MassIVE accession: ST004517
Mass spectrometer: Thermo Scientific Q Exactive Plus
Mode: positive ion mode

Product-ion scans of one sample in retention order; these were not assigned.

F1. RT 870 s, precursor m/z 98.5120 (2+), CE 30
184.212; 34 | 143.872; 27 | 124.713; 32 | 121.722; 26 | 90.948; 32 |
81.070; 71 | 72.938; 76 | 68.236; 89 | 68.231; 100 | 67.315; 31 |
59.727; 28 | 57.935; 59 | 56.943; 34 | 53.084; 23

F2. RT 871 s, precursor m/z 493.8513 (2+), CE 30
796.546; 18 | 795.542; 38 | 738.503; 21 | 737.503; 55 | 679.460; 51 |
621.420; 28 | 505.334; 16 | 389.250; 17 | 233.175; 23 | 215.145; 24 |
186.124; 47 | 175.133; 29 | 117.091; 100 | 81.031; 40

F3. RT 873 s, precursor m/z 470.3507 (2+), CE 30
724.465; 9 | 666.426; 24 | 608.384; 23 | 591.361; 15 | 177.112; 17 |
141.163; 15 | 133.086; 59 | 117.091; 21 | 99.117; 9 | 97.428; 11 |
89.060; 100 | 87.044; 18 | 85.101; 76 | 71.086; 70

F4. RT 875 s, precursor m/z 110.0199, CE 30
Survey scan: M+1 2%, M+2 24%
97.423; 40 | 81.434; 12 | 78.251; 11 | 68.066; 100 | 67.620; 13 |
67.353; 12 | 56.983; 14

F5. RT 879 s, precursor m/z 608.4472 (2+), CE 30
966.694; 11 | 908.647; 17 | 850.609; 15 | 792.577; 9 | 233.175; 36 |
175.133; 55 | 157.123; 9 | 133.086; 17 | 117.091; 100 | 115.075; 31 |
101.060; 24 | 99.080; 11 | 89.060; 29 | 87.044; 24

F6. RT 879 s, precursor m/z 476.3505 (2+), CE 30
702.498; 7 | 233.175; 13 | 175.133; 20 | 133.086; 12 | 117.091; 57 |
115.075; 19 | 101.096; 7 | 99.081; 9 | 97.423; 8 | 89.060; 16 |
87.044; 100 | 85.101; 15 | 71.086; 15 | 67.789; 11

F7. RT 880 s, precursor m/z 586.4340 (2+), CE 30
922.669; 12 | 864.625; 13 | 806.586; 14 | 586.440; 9 | 291.217; 11 |
233.175; 30 | 175.133; 55 | 133.086; 16 | 117.091; 100 | 115.075; 32 |
101.060; 20 | 99.080; 13 | 89.060; 22 | 87.044; 28

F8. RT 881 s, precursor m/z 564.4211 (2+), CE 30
878.652; 9 | 820.596; 8 | 762.553; 7 | 291.216; 11 | 233.175; 31 |
175.133; 49 | 117.091; 100 | 115.075; 24 | 101.060; 20 | 100.112; 12 |
99.080; 12 | 97.426; 14 | 89.060; 17 | 87.044; 16

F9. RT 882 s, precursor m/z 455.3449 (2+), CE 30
694.458; 18 | 636.416; 20 | 177.113; 18 | 141.164; 19 | 133.086; 55 |
117.091; 16 | 99.117; 13 | 97.427; 19 | 89.060; 100 | 87.044; 23 |
85.101; 100 | 71.086; 86 | 67.905; 24 | 67.901; 20

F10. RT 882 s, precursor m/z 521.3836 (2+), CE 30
826.534; 12 | 768.496; 29 | 710.453; 30 | 265.272; 27 | 264.269; 23 |
177.112; 13 | 141.164; 19 | 133.086; 59 | 117.091; 35 | 99.117; 11 |
97.423; 12 | 89.060; 100 | 87.044; 30 | 85.101; 88

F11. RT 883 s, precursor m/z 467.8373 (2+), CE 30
451.363; 26 | 422.356; 11 | 233.175; 9 | 177.112; 10 | 175.133; 20 |
133.086; 16 | 117.091; 31 | 115.075; 15 | 101.096; 9 | 99.080; 9 |
89.060; 31 | 87.044; 100 | 85.101; 33 | 71.086; 28

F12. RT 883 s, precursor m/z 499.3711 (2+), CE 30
782.506; 10 | 724.469; 25 | 707.441; 9 | 666.430; 30 | 649.399; 15 |
177.112; 14 | 141.164; 19 | 133.086; 57 | 117.091; 27 | 99.117; 12 |
89.060; 100 | 87.044; 31 | 85.101; 91 | 71.086; 71

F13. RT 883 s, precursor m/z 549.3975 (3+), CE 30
806.581; 26 | 771.858; 15 | 748.543; 28 | 690.501; 19 | 291.216; 28 |
233.175; 44 | 217.144; 13 | 193.050; 15 | 177.112; 30 | 175.133; 73 |
159.102; 14 | 133.086; 64 | 117.091; 100 | 115.075; 45

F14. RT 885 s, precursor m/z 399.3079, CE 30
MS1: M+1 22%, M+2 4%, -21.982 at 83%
399.308; 100 | 149.023; 1

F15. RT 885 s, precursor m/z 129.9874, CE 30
103.131; 19 | 97.425; 100 | 51.812; 14 | 50.518; 16

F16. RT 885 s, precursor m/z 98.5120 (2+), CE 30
146.390; 27 | 137.329; 22 | 136.226; 22 | 85.232; 22 | 81.070; 59 |
67.873; 100 | 67.869; 98 | 59.833; 23 | 57.936; 39

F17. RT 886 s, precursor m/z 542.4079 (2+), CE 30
776.574; 7 | 542.415; 22 | 291.218; 12 | 233.175; 27 | 175.133; 49 |
133.086; 10 | 117.091; 100 | 115.075; 21 | 101.096; 8 | 101.060; 15 |
99.080; 9 | 89.060; 18 | 87.044; 20 | 85.101; 13

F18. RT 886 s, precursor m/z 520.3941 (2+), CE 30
790.588; 9 | 407.300; 8 | 349.258; 9 | 291.217; 14 | 264.269; 36 |
233.175; 44 | 204.154; 10 | 175.133; 54 | 117.091; 100 | 115.075; 25 |
108.086; 9 | 101.060; 10 | 99.080; 12 | 87.044; 23

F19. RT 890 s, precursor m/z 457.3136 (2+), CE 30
771.869; 2 | 641.370; 1 | 583.332; 2 | 485.980; 1 | 457.312; 100 |
345.812; 1 | 218.447; 1 | 215.482; 1 | 192.970; 1 | 165.091; 1 |
137.111; 1 | 102.391; 1 | 85.101; 1

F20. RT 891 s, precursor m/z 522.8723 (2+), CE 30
853.583; 46 | 795.546; 59 | 738.505; 17 | 737.502; 69 | 679.456; 36 |
621.417; 22 | 447.294; 21 | 244.166; 26 | 233.175; 21 | 186.124; 42 |
175.133; 43 | 117.091; 100 | 97.427; 25 | 81.031; 38

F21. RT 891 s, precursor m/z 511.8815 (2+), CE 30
291.217; 12 | 233.175; 33 | 175.133; 54 | 157.122; 10 | 133.086; 14 |
117.091; 100 | 115.075; 28 | 108.085; 14 | 101.060; 15 | 99.080; 15 |
89.060; 19 | 87.044; 35 | 85.101; 18 | 71.086; 13

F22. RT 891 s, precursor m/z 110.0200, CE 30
90.419; 86 | 84.656; 90 | 67.789; 100

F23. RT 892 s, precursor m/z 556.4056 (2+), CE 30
233.174; 25 | 177.112; 18 | 175.133; 44 | 133.086; 38 | 131.071; 45 |
117.091; 100 | 115.076; 53 | 108.085; 17 | 101.060; 17 | 97.428; 25 |
97.421; 25 | 89.060; 77 | 87.044; 72 | 85.102; 41

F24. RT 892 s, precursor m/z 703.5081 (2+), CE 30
233.175; 17 | 206.058; 12 | 193.050; 22 | 184.073; 67 | 177.112; 17 |
175.133; 46 | 149.023; 11 | 133.086; 52 | 117.091; 100 | 115.075; 46 |
110.036; 38 | 101.060; 23 | 99.080; 13 | 97.424; 19

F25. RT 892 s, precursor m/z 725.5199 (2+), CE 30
1026.700; 12 | 968.669; 11 | 725.528; 18 | 233.175; 28 | 206.057; 18 |
193.050; 19 | 175.133; 59 | 157.123; 11 | 149.024; 11 | 133.086; 38 |
117.091; 100 | 115.075; 43 | 110.036; 28 | 101.060; 18

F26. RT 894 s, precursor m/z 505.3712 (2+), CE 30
818.574; 12 | 760.549; 11 | 702.501; 11 | 487.222; 12 | 291.217; 14 |
233.175; 30 | 175.133; 45 | 157.123; 9 | 117.091; 99 | 115.075; 19 |
101.060; 59 | 99.081; 11 | 97.426; 25 | 87.044; 100

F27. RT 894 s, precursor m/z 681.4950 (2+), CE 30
938.663; 10 | 681.491; 20 | 233.175; 33 | 206.058; 10 | 193.050; 14 |
177.112; 14 | 175.133; 57 | 157.123; 11 | 133.086; 30 | 117.091; 100 |
115.075; 49 | 110.036; 15 | 101.060; 16 | 99.080; 12

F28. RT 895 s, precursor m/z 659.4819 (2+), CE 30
1010.714; 10 | 952.672; 10 | 233.175; 28 | 193.050; 9 | 175.133; 49 |
157.123; 10 | 133.086; 29 | 117.091; 100 | 115.075; 35 | 110.037; 11 |
101.060; 20 | 99.080; 12 | 97.425; 10 | 97.065; 8

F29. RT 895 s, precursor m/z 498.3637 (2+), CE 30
233.174; 29 | 175.133; 62 | 157.122; 28 | 133.086; 40 | 117.091; 100 |
115.076; 66 | 108.086; 23 | 99.081; 24 | 97.426; 41 | 89.060; 59 |
87.044; 64 | 85.101; 38 | 73.065; 24 | 71.086; 24

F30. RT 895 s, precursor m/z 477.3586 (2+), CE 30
738.484; 17 | 680.445; 25 | 622.399; 20 | 547.335; 19 | 177.113; 14 |
141.164; 19 | 133.086; 48 | 117.091; 26 | 97.429; 18 | 97.422; 35 |
89.060; 100 | 87.044; 24 | 85.101; 98 | 71.086; 65

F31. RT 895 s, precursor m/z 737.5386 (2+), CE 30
302.079; 11 | 291.217; 17 | 237.077; 17 | 233.175; 41 | 206.057; 24 |
193.050; 24 | 177.112; 22 | 175.133; 76 | 157.122; 30 | 149.024; 12 |
133.086; 50 | 117.091; 100 | 115.075; 56 | 110.036; 30

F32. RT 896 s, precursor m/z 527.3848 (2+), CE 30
510.410; 5 | 237.076; 9 | 233.175; 6 | 203.128; 6 | 175.133; 8 |
142.939; 4 | 133.086; 4 | 117.091; 20 | 115.075; 10 | 101.096; 3 |
97.423; 8 | 89.060; 12 | 87.044; 100 | 85.101; 10

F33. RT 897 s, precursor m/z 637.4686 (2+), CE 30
1024.722; 10 | 966.683; 10 | 908.646; 12 | 291.216; 10 | 233.175; 32 |
177.112; 9 | 175.133; 51 | 157.122; 10 | 133.086; 17 | 117.091; 100 |
115.075; 27 | 101.060; 22 | 99.080; 12 | 89.060; 23

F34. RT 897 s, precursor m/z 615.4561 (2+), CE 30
922.659; 11 | 615.461; 64 | 291.217; 13 | 233.175; 24 | 175.133; 45 |
133.086; 19 | 117.091; 100 | 115.075; 26 | 101.060; 34 | 99.080; 11 |
97.423; 17 | 89.060; 31 | 87.044; 33 | 85.102; 9

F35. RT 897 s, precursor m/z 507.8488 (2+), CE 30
823.533; 18 | 765.493; 21 | 737.499; 11 | 707.453; 19 | 679.460; 12 |
233.175; 12 | 215.145; 14 | 200.121; 20 | 186.124; 26 | 175.133; 15 |
117.091; 39 | 115.075; 15 | 87.044; 100 | 81.031; 26

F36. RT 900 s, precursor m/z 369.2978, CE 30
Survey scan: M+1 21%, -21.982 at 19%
369.298; 100 | 333.881; 1

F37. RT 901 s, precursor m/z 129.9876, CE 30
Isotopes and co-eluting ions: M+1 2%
98.875; 12 | 97.429; 23 | 97.422; 43 | 67.813; 100 | 67.809; 31 |
65.597; 14 | 58.839; 12 | 53.462; 12 | 51.743; 13

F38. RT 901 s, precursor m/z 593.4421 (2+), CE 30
878.633; 11 | 820.596; 10 | 593.436; 12 | 585.427; 7 | 291.218; 10 |
233.176; 33 | 175.133; 44 | 117.091; 100 | 115.075; 31 | 101.060; 19 |
99.080; 11 | 97.424; 17 | 89.060; 17 | 87.044; 26

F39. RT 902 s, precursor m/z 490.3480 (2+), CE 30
771.734; 5 | 557.441; 4 | 278.253; 4 | 255.685; 4 | 233.175; 4 |
203.128; 6 | 188.610; 4 | 175.133; 6 | 117.091; 11 | 115.075; 7 |
99.081; 6 | 97.427; 13 | 89.060; 5 | 87.044; 100

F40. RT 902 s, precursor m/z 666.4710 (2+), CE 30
666.474; 37 | 233.175; 20 | 206.057; 16 | 203.127; 16 | 193.050; 20 |
177.112; 17 | 175.133; 44 | 133.086; 50 | 117.091; 100 | 115.075; 48 |
110.036; 16 | 101.060; 31 | 99.080; 19 | 97.423; 17

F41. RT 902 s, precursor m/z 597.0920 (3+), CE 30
1418.108; 25 | 1031.706; 19 | 1000.663; 23 | 991.897; 24 | 942.632; 33 |
884.598; 37 | 826.553; 44 | 803.219; 18 | 741.517; 22 | 233.176; 44 |
177.112; 45 | 175.133; 96 | 157.123; 21 | 133.086; 100

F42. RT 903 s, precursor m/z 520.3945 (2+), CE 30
503.367; 13 | 291.216; 24 | 262.196; 20 | 233.175; 71 | 204.154; 17 |
175.133; 79 | 157.123; 22 | 137.107; 13 | 117.091; 100 | 115.075; 60 |
108.086; 23 | 101.096; 18 | 99.080; 23 | 87.044; 58

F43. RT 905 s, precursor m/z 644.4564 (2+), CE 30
644.457; 28 | 233.175; 26 | 177.112; 18 | 175.133; 53 | 157.122; 20 |
133.086; 47 | 117.091; 100 | 115.075; 48 | 110.036; 13 | 101.096; 15 |
101.060; 19 | 99.080; 20 | 97.427; 20 | 89.060; 62

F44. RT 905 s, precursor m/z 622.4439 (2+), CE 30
908.647; 5 | 850.606; 6 | 233.175; 10 | 203.127; 8 | 177.112; 6 |
175.133; 20 | 157.123; 5 | 133.086; 11 | 117.091; 35 | 115.075; 16 |
101.060; 12 | 99.081; 5 | 89.060; 16 | 87.044; 100

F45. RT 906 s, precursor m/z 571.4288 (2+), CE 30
776.571; 11 | 291.215; 11 | 233.174; 33 | 176.136; 7 | 175.133; 54 |
133.085; 10 | 131.070; 7 | 117.091; 100 | 115.075; 20 | 103.075; 8 |
101.060; 20 | 99.080; 10 | 89.060; 18 | 87.044; 40

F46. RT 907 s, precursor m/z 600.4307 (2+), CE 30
344.316; 11 | 283.264; 17 | 233.175; 9 | 203.127; 6 | 175.132; 16 |
157.123; 5 | 133.086; 7 | 117.091; 24 | 115.075; 17 | 101.060; 7 |
99.080; 7 | 97.426; 12 | 89.060; 14 | 87.044; 100

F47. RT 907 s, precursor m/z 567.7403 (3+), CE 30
854.557; 16 | 796.532; 17 | 738.481; 25 | 680.441; 29 | 622.403; 35 |
547.331; 35 | 291.217; 17 | 233.175; 57 | 221.139; 19 | 177.112; 68 |
175.133; 74 | 159.139; 16 | 133.086; 100 | 117.091; 94

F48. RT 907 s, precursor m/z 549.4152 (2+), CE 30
790.588; 10 | 349.259; 10 | 291.216; 16 | 233.174; 27 | 204.154; 10 |
175.133; 54 | 157.123; 9 | 117.091; 100 | 115.075; 30 | 108.086; 9 |
101.060; 34 | 99.081; 12 | 97.425; 15 | 87.044; 30

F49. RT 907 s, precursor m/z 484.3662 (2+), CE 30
694.456; 16 | 636.415; 15 | 578.376; 14 | 561.351; 12 | 177.112; 14 |
141.164; 16 | 133.086; 61 | 117.091; 24 | 101.060; 7 | 89.060; 100 |
87.044; 22 | 85.101; 79 | 73.029; 8 | 71.086; 57

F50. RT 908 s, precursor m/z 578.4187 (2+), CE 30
878.649; 3 | 578.426; 4 | 300.290; 6 | 233.175; 8 | 203.128; 7 |
175.133; 12 | 157.123; 5 | 133.086; 4 | 117.091; 28 | 115.075; 11 |
101.096; 5 | 101.060; 8 | 89.060; 9 | 87.044; 100

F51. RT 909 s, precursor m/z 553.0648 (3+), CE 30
1479.044; 24 | 1166.400; 25 | 810.548; 27 | 804.089; 24 | 731.509; 24 |
557.309; 21 | 503.311; 28 | 493.887; 23 | 233.175; 62 | 177.112; 28 |
175.133; 92 | 133.086; 81 | 117.091; 100 | 115.075; 70

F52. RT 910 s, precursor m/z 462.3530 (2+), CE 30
771.889; 8 | 650.431; 20 | 592.387; 22 | 534.345; 13 | 517.320; 10 |
177.112; 16 | 141.164; 11 | 133.086; 56 | 117.091; 25 | 89.060; 100 |
87.044; 20 | 85.101; 90 | 83.086; 10 | 71.086; 81

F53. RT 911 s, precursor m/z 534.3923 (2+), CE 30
607.968; 4 | 291.218; 6 | 233.176; 9 | 217.144; 5 | 177.112; 6 |
175.133; 16 | 133.086; 7 | 117.091; 34 | 115.075; 14 | 102.063; 6 |
101.060; 100 | 97.427; 13 | 89.060; 4 | 87.044; 35

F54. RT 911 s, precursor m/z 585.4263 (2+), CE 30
233.176; 30 | 175.133; 45 | 171.102; 19 | 157.123; 13 | 133.086; 14 |
131.070; 44 | 117.091; 100 | 115.075; 79 | 101.096; 14 | 101.060; 11 |
99.081; 20 | 89.060; 27 | 87.044; 58 | 85.102; 11

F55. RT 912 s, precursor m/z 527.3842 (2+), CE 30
349.258; 21 | 291.216; 20 | 233.174; 49 | 221.081; 74 | 175.133; 71 |
157.122; 25 | 117.091; 100 | 115.075; 63 | 101.096; 16 | 101.060; 25 |
99.080; 24 | 97.428; 31 | 89.060; 20 | 87.044; 49

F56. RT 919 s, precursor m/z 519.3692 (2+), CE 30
395.265; 5 | 291.218; 4 | 233.175; 6 | 221.139; 4 | 203.128; 6 |
175.133; 9 | 157.122; 6 | 145.087; 3 | 117.091; 12 | 115.075; 11 |
101.096; 5 | 99.081; 6 | 97.423; 7 | 87.044; 100

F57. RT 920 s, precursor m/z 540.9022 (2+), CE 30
233.175; 55 | 204.155; 16 | 175.133; 68 | 166.128; 15 | 157.122; 15 |
133.086; 28 | 117.091; 100 | 115.075; 43 | 108.086; 22 | 99.081; 21 |
97.425; 30 | 89.060; 28 | 87.044; 54 | 85.102; 14

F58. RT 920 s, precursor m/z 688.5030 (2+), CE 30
1010.715; 12 | 952.675; 12 | 373.273; 13 | 355.265; 47 | 233.175; 27 |
175.133; 45 | 157.122; 12 | 133.086; 41 | 119.086; 26 | 117.091; 100 |
115.075; 52 | 110.036; 12 | 101.060; 12 | 97.065; 11

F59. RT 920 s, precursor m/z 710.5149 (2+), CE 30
1112.780; 11 | 710.516; 27 | 233.175; 38 | 206.057; 9 | 193.050; 12 |
177.112; 14 | 175.132; 57 | 157.123; 25 | 133.086; 35 | 117.091; 100 |
115.075; 68 | 110.036; 19 | 101.060; 14 | 99.080; 18

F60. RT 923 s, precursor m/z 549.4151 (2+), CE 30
407.301; 11 | 291.217; 21 | 262.196; 18 | 233.175; 44 | 204.154; 16 |
175.133; 60 | 157.123; 23 | 117.091; 100 | 115.075; 47 | 108.086; 26 |
101.096; 15 | 99.080; 21 | 97.423; 9 | 87.044; 64

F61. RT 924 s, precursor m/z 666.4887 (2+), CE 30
1024.729; 10 | 666.484; 11 | 233.175; 23 | 177.112; 12 | 175.133; 53 |
157.123; 16 | 133.086; 20 | 117.091; 100 | 115.075; 43 | 110.036; 11 |
101.060; 10 | 99.080; 14 | 97.424; 15 | 97.065; 10

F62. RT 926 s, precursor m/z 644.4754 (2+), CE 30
980.711; 8 | 806.575; 9 | 365.253; 9 | 291.217; 11 | 241.688; 7 |
233.175; 38 | 177.112; 8 | 175.133; 58 | 157.123; 17 | 133.086; 15 |
117.091; 100 | 115.075; 41 | 99.081; 11 | 89.060; 21

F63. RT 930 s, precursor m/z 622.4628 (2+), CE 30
771.599; 14 | 614.456; 14 | 613.946; 15 | 233.175; 40 | 175.133; 49 |
165.023; 12 | 157.122; 16 | 117.091; 100 | 115.075; 52 | 101.096; 14 |
99.081; 19 | 97.424; 45 | 89.060; 16 | 87.044; 45

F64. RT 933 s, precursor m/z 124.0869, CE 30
100.007; 100 | 90.440; 92 | 76.364; 92 | 55.353; 80

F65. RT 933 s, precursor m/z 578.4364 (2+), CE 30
848.626; 9 | 407.302; 9 | 349.259; 10 | 291.217; 10 | 262.196; 11 |
233.175; 41 | 204.153; 13 | 175.133; 58 | 157.122; 10 | 117.091; 100 |
115.075; 60 | 99.081; 12 | 97.422; 11 | 87.044; 22

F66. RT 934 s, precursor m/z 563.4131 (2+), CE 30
876.622; 7 | 771.768; 6 | 760.078; 6 | 726.193; 6 | 233.174; 6 |
175.133; 20 | 157.122; 9 | 117.091; 46 | 115.075; 43 | 108.461; 5 |
101.097; 7 | 101.060; 16 | 99.080; 7 | 87.044; 100

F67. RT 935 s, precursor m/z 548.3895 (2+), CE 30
818.557; 3 | 548.389; 4 | 395.262; 5 | 264.268; 4 | 259.629; 3 |
233.176; 6 | 203.128; 6 | 175.132; 8 | 117.091; 16 | 115.075; 9 |
101.096; 4 | 99.081; 6 | 88.048; 5 | 87.044; 100

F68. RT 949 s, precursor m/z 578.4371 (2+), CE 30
349.261; 18 | 291.217; 33 | 233.175; 67 | 204.154; 15 | 175.133; 86 |
157.123; 21 | 117.091; 94 | 115.075; 60 | 108.085; 25 | 101.096; 18 |
99.081; 31 | 97.425; 56 | 97.065; 15 | 87.044; 100

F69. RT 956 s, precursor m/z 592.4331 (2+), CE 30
690.893; 8 | 233.175; 13 | 175.133; 26 | 157.123; 19 | 117.091; 57 |
115.075; 44 | 101.096; 8 | 101.060; 8 | 99.081; 15 | 97.429; 10 |
97.422; 18 | 97.065; 7 | 89.060; 10 | 87.044; 100

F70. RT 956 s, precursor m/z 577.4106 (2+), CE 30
766.566; 8 | 331.989; 8 | 237.221; 7 | 233.175; 11 | 175.133; 24 |
117.091; 19 | 115.075; 25 | 106.189; 7 | 101.096; 8 | 97.429; 16 |
97.422; 16 | 88.345; 8 | 87.044; 100 | 81.393; 8

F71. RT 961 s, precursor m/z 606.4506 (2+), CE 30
771.770; 7 | 240.681; 11 | 233.175; 19 | 175.133; 25 | 173.116; 6 |
157.122; 18 | 133.086; 10 | 117.091; 54 | 115.075; 100 | 101.097; 7 |
99.081; 14 | 97.424; 20 | 97.065; 19 | 87.044; 24

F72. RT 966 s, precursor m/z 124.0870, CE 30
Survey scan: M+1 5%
109.119; 88 | 85.173; 100 | 68.757; 89 | 55.558; 85

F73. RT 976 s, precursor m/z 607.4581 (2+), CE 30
590.431; 15 | 407.300; 16 | 291.217; 20 | 233.175; 49 | 175.133; 62 |
157.123; 25 | 117.091; 100 | 115.075; 56 | 108.086; 36 | 101.096; 22 |
99.081; 27 | 97.428; 26 | 97.421; 18 | 87.044; 95

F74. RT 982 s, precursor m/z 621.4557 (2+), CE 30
1157.050; 8 | 741.978; 6 | 284.707; 9 | 270.710; 6 | 233.175; 20 |
175.133; 32 | 157.122; 13 | 117.091; 45 | 115.076; 28 | 101.096; 8 |
101.060; 8 | 99.081; 9 | 97.424; 29 | 87.044; 100

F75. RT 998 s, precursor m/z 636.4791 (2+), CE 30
407.301; 13 | 349.260; 10 | 291.216; 21 | 262.196; 8 | 233.175; 42 |
212.668; 8 | 175.133; 65 | 157.123; 17 | 117.091; 100 | 115.075; 48 |
108.086; 12 | 101.096; 12 | 99.080; 23 | 97.423; 25

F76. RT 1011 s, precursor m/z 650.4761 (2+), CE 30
313.727; 17 | 291.217; 17 | 284.706; 20 | 233.175; 51 | 227.200; 20 |
203.128; 17 | 175.133; 59 | 157.122; 19 | 117.091; 100 | 115.075; 47 |
101.096; 22 | 99.080; 23 | 97.429; 17 | 97.422; 21

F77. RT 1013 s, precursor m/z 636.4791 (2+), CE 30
771.511; 20 | 407.300; 15 | 299.730; 14 | 291.216; 39 | 262.196; 23 |
241.688; 18 | 233.175; 70 | 175.133; 56 | 157.122; 18 | 117.091; 100 |
115.075; 46 | 108.086; 25 | 99.081; 20 | 97.423; 53

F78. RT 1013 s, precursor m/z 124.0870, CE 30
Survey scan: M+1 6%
70.620; 100 | 56.561; 76 | 53.848; 77 | 53.170; 74 | 51.909; 69

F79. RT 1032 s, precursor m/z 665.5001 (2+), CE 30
465.343; 13 | 299.729; 13 | 291.218; 27 | 270.709; 14 | 241.688; 15 |
233.175; 49 | 204.153; 13 | 175.133; 53 | 157.123; 17 | 117.091; 100 |
115.076; 46 | 108.085; 19 | 99.080; 16 | 97.424; 29

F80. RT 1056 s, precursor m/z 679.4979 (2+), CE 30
299.731; 11 | 233.175; 49 | 175.133; 67 | 159.138; 14 | 157.123; 34 |
149.024; 13 | 133.086; 19 | 117.091; 100 | 115.075; 60 | 101.096; 18 |
99.081; 21 | 97.429; 17 | 97.422; 35 | 97.065; 13

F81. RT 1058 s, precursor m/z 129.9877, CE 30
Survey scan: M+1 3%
80.720; 100

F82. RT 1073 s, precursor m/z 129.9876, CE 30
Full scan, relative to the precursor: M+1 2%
97.918; 84 | 95.377; 96 | 88.536; 100 | 79.029; 81 | 61.076; 88 |
51.880; 88 | 51.690; 86

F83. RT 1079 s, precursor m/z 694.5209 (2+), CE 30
694.520; 12 | 407.301; 15 | 349.259; 12 | 299.731; 15 | 291.217; 26 |
262.196; 15 | 241.688; 17 | 233.175; 57 | 175.133; 71 | 157.122; 23 |
117.091; 100 | 115.076; 46 | 108.086; 13 | 99.080; 19

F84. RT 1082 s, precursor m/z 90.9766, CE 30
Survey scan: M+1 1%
71.328; 80 | 68.062; 100 | 52.641; 90

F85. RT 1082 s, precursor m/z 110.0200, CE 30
103.800; 89 | 101.994; 100 | 97.631; 87 | 94.980; 85

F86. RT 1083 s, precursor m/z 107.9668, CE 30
87.777; 97 | 70.039; 100 | 60.796; 75 | 59.013; 76

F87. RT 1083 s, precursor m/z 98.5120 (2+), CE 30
192.203; 8 | 107.092; 9 | 89.151; 7 | 82.065; 15 | 81.070; 100 |
81.045; 19 | 79.055; 25 | 72.938; 12 | 69.097; 15 | 61.209; 8 |
57.935; 17 | 56.943; 15 | 55.055; 8 | 53.039; 8

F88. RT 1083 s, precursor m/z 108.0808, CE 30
66.404; 100 | 56.916; 79 | 53.522; 84

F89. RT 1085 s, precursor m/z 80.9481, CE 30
80.948; 18 | 79.055; 46 | 79.018; 12 | 56.965; 100 | 54.035; 44

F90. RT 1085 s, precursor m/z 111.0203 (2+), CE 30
150.183; 64 | 113.703; 66 | 90.171; 71 | 76.022; 61 | 70.560; 100 |
55.322; 68

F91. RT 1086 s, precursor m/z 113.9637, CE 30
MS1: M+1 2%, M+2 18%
108.291; 100 | 107.637; 93 | 97.426; 96 | 88.634; 82 | 81.804; 90
